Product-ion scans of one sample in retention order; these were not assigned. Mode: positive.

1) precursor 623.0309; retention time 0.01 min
289.9418,0.088|331.9547,0.181|351.9544,0.137|393.9709,0.239|395.9704,0.101|413.9754,0.118|415.9687,0.140|455.9839,0.172|475.9931,0.188|477.9864,0.362|540.0024,1.000|541.0045,0.101|558.0128,0.234|623.0334,0.821

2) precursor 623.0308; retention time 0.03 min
289.9392,0.103|331.9532,0.121|351.9591,0.124|393.9741,0.265|415.9695,0.145|455.9854,0.148|456.9933,0.100|475.9924,0.166|477.9892,0.429|540.0042,1.000|541.0093,0.204|558.0128,0.395|559.0125,0.117|623.0317,0.981

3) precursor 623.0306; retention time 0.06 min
289.9402,0.070|351.9578,0.080|393.9655,0.192|395.9577,0.062|413.9702,0.202|415.9709,0.099|455.9882,0.187|457.9850,0.070|475.9894,0.157|477.9845,0.359|540.0045,1.000|541.0068,0.093|558.0125,0.438|623.0286,0.799

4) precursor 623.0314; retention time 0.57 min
125.9921,0.102|269.9294,0.116|331.9536,0.132|351.9601,0.100|393.9709,0.262|413.9747,0.114|415.9697,0.211|455.9839,0.128|457.9812,0.114|475.9923,0.256|477.9899,0.200|540.0060,0.899|558.0159,0.278|623.0295,1.000

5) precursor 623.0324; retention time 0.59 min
287.9500,0.086|331.9510,0.122|351.9618,0.105|393.9678,0.225|413.9757,0.131|415.9761,0.184|455.9885,0.233|475.9920,0.279|477.9851,0.314|540.0059,0.951|541.0105,0.137|558.0195,0.278|559.0139,0.101|623.0296,1.000

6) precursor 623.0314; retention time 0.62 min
331.9535,0.165|351.9561,0.102|352.9446,0.087|393.9700,0.212|413.9800,0.193|415.9688,0.223|455.9847,0.218|457.9796,0.085|475.9893,0.268|477.9890,0.440|540.0051,0.957|541.0072,0.094|558.0137,0.386|623.0293,1.000

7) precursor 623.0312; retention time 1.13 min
331.9539,0.182|353.9506,0.134|393.9663,0.192|395.9648,0.107|415.9696,0.150|416.9619,0.128|455.9849,0.158|475.9895,0.191|477.9898,0.309|478.9787,0.103|540.0057,1.000|541.0055,0.190|558.0153,0.323|623.0310,0.987

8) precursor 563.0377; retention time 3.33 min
116.0297,0.041|156.0111,0.108|158.0071,0.047|271.0334,0.094|293.0132,1.000|294.0147,0.156|295.0104,0.088|296.0152,0.046|311.0222,0.063|344.9984,0.069|363.0071,0.055

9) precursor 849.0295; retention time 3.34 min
271.0265,0.151|272.0399,0.145|273.0200,0.145|293.0121,0.228|294.0089,0.180|308.9857,1.000|309.9876,0.401|310.9937,0.283|579.0038,0.182|579.4648,0.113|579.5013,0.130|579.9936,0.139|597.0157,0.410|599.0069,0.124

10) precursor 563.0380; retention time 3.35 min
108.0449,0.041|156.0073,0.069|271.0287,0.098|290.0122,0.041|293.0124,1.000|294.0147,0.142|295.0065,0.124|311.0198,0.050|345.0064,0.050|363.0138,0.044

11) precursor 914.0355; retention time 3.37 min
192.9535,0.068|233.1028,0.061|293.0120,1.000|294.0175,0.138|294.1317,0.059|295.0036,0.215|295.1144,0.066|296.0132,0.069|360.0688,0.068|406.9260,0.069|596.9965,0.074|644.0118,0.203|772.7933,0.063|886.9681,0.063

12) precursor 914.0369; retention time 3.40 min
110.0570,0.074|293.0127,1.000|293.0569,0.104|295.0089,0.171|295.9343,0.068|297.0125,0.085|519.7642,0.093|618.6082,0.087|643.8845,0.120|644.0135,0.128|697.8130,0.085|752.9302,0.090|775.0654,0.071|811.0712,0.070

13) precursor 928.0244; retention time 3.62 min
285.0147,0.104|307.0018,1.000|307.0481,0.101|308.0035,0.209|308.9945,0.351|328.9847,0.136|470.8125,0.106|607.9692,0.168|608.9669,0.104|624.9868,0.416|626.9821,0.356|627.9883,0.123|628.9971,0.117|644.0168,0.147

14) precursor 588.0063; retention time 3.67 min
109.0458,0.051|203.0194,0.050|227.8424,0.045|228.9811,0.053|285.0174,0.126|301.0787,0.048|307.0007,1.000|308.0038,0.187|328.9819,0.050|348.0430,0.047|363.8808,0.046|438.8860,0.049|452.9977,0.052|483.9864,0.054

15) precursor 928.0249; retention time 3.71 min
215.0501,0.119|307.0027,1.000|308.0124,0.354|308.9997,0.428|328.9854,0.235|330.9872,0.132|624.9769,0.165|628.9473,0.112|644.0152,0.185|644.9969,0.134|696.8862,0.163|727.7311,0.110|779.4520,0.165|924.0299,0.167

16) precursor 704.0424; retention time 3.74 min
134.9937,0.127|308.9962,0.092|332.9756,0.087|351.4123,0.087|417.0260,0.100|500.2469,0.111|537.7943,0.089|564.3690,0.087|609.0259,0.109|644.0123,1.000|644.1247,0.243|645.0156,0.145|645.0977,0.094|646.0225,0.143

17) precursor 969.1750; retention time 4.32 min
178.1870,0.096|294.3298,0.104|311.0785,0.290|312.0819,0.099|333.0592,0.224|334.0649,0.175|355.0400,0.329|373.0203,0.104|564.9258,0.094|582.9561,0.094|659.0983,1.000|660.0908,0.177|661.1042,0.115|681.0661,0.115

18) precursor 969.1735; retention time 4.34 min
311.0777,0.142|326.9012,0.133|333.0605,0.486|355.0417,0.441|425.4664,0.161|550.8810,0.130|587.8031,0.130|659.1027,1.000|661.0618,0.130|661.0968,0.180|662.1404,0.197|663.0780,0.149|681.0897,0.261|813.0258,0.173

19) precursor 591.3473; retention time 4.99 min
105.0680,0.055|117.0680,0.088|191.0829,0.044|218.1104,0.047|233.1300,0.172|234.1351,0.074|278.1892,1.000|279.1924,0.151

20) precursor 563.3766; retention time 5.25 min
159.0084,0.124|172.9557,0.132|184.9421,0.124|205.1041,0.160|279.0762,0.135|352.9114,0.126|357.1365,0.124|361.8706,0.160|380.8044,0.126|388.9317,0.120|443.0096,0.130|489.0604,0.214|523.3061,0.126|563.3727,1.000

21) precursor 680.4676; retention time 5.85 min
144.0683,0.565|220.9377,0.706|266.9082,0.741|268.1177,0.635|345.1279,0.671|399.9752,0.800|455.6856,0.671|461.2531,0.929|528.9063,0.706|622.0139,1.000|622.0479,0.788|664.0889,0.694|676.6319,0.565|678.5983,0.671

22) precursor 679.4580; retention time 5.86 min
117.0885,0.105|118.0990,0.118|151.0001,0.093|169.9288,0.110|233.1669,0.099|254.9188,0.122|336.1159,0.112|394.0770,0.101|480.8178,0.122|502.2851,0.082|518.6694,0.084|556.2329,0.099|622.0279,0.153|679.4618,1.000

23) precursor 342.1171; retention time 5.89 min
212.1083,0.098|268.0962,1.000|269.0982,0.221|283.0928,0.066|286.1075,0.102|294.1039,0.070|305.0760,0.075|314.0897,0.110|316.0889,0.068|320.0924,0.094|328.1010,0.166|333.1108,0.113|334.1022,0.070|342.1120,0.135

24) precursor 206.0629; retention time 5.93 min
83.8781,0.525|149.0615,0.508|156.0816,0.408|167.0669,0.592|184.0835,0.333|184.1100,1.000|185.1098,0.417|193.0834,0.500|196.1061,0.500

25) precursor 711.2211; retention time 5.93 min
336.1196,0.204|337.1208,0.087|398.0908,0.704|399.0917,0.167|400.0958,0.064|401.1005,0.040|416.0981,1.000|416.1801,0.040|417.1021,0.224|418.1059,0.054|711.2150,0.106

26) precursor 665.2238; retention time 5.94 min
145.0170,0.076|153.8716,0.076|312.2049,0.079|335.8216,0.096|336.1201,0.273|352.0922,1.000|352.1360,0.205|352.1761,0.096|353.0954,0.375|353.1542,0.079|354.0899,0.158|355.0966,0.079|355.2419,0.076|557.7807,0.081

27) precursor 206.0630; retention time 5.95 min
84.9942,0.309|97.9628,0.191|107.0520,0.360|131.9733,0.253|134.0044,0.315|135.1183,0.225|136.0279,0.236|184.1072,1.000|184.1590,0.264|184.8583,0.191|185.1147,0.320|190.8991,0.320|196.1172,0.332|197.1123,0.225

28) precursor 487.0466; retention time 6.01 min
268.0989,0.061|269.1048,0.055|305.0774,0.084|314.0854,0.079|319.0857,0.123|320.0980,0.065|328.0964,0.269|333.1106,0.643|333.1618,0.108|336.1184,0.074|337.1187,0.066|342.1164,1.000|343.1143,0.097|416.1035,0.059

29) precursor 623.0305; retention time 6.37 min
226.9763,0.079|247.9356,0.114|287.9404,0.083|290.9278,0.078|331.9548,0.180|393.9690,0.318|413.9741,0.111|455.9836,0.159|475.9951,0.188|477.9884,0.214|540.0039,1.000|558.0105,0.295|559.0166,0.126|623.0292,0.708

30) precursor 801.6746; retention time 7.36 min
150.0003,0.176|168.0424,0.104|181.0780,0.131|184.0711,1.000|265.2656,0.104|307.1504,0.135|349.8712,0.125|431.0006,0.112|492.3771,0.108|605.5380,0.110|662.5966,0.108|663.6329,0.106|664.6165,0.129|712.8300,0.133

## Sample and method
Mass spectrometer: maXis
Preparation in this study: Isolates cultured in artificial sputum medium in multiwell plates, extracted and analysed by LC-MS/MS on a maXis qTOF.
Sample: run type: pooled QC
Study: CF Strains ASM Media
